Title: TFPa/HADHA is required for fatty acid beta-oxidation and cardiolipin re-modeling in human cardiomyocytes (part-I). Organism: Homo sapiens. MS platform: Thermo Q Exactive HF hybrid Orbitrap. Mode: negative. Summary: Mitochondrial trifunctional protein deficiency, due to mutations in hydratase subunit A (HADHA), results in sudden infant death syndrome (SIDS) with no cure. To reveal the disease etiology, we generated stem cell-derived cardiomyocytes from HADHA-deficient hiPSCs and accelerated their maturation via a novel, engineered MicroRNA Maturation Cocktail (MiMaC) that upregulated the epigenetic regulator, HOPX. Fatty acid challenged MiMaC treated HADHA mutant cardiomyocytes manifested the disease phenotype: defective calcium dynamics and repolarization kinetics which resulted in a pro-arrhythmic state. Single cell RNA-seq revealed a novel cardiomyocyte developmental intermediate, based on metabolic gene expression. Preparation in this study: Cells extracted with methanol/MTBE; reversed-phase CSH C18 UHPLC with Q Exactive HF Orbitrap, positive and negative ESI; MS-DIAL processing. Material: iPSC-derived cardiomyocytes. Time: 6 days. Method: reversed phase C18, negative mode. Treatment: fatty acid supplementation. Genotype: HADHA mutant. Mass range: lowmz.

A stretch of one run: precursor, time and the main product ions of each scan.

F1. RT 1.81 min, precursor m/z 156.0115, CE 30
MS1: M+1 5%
79.9802 | 15
84.9276 | 12
89.1197 | 14
92.0493 | 418
94.9992 | 14
101.0132 | 14
129.0446 | 47
149.8103 | 12
156.0115 | 999

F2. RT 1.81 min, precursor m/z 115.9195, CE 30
89.0133 | 999
99.9246 | 185
104.0975 | 95
115.9192 | 693

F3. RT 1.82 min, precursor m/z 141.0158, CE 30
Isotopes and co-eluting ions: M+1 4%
83.9590 | 677
114.0086 | 999

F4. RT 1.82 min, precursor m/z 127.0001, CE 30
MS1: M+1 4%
71.6256 | 999
86.9327 | 994

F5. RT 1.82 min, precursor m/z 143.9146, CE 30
96.0196 | 50
99.9246 | 999
143.9146 | 179

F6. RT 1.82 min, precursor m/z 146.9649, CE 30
74.7002 | 944
100.2115 | 999

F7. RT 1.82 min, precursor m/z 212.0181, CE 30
92.0493 | 265
136.0430 | 207
141.0006 | 278
146.0965 | 432
148.1121 | 999
156.0117 | 244

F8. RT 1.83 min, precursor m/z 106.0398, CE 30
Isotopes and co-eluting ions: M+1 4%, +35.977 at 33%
82.6511 | 20
106.0399 | 999

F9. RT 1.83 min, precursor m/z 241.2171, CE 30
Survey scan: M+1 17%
132.9810 | 6
241.2172 | 999

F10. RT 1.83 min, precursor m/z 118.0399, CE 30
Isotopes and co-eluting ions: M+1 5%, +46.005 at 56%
72.9936 | 78
91.0291 | 655
100.9248 | 354
118.0401 | 999

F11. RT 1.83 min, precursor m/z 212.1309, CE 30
92.0493 | 261
136.0427 | 238
141.0005 | 298
146.0965 | 498
148.1122 | 999
156.0116 | 221

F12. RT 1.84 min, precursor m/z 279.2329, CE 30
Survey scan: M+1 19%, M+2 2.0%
279.1372 | 6
279.2329 | 999
279.2909 | 7
279.3058 | 11
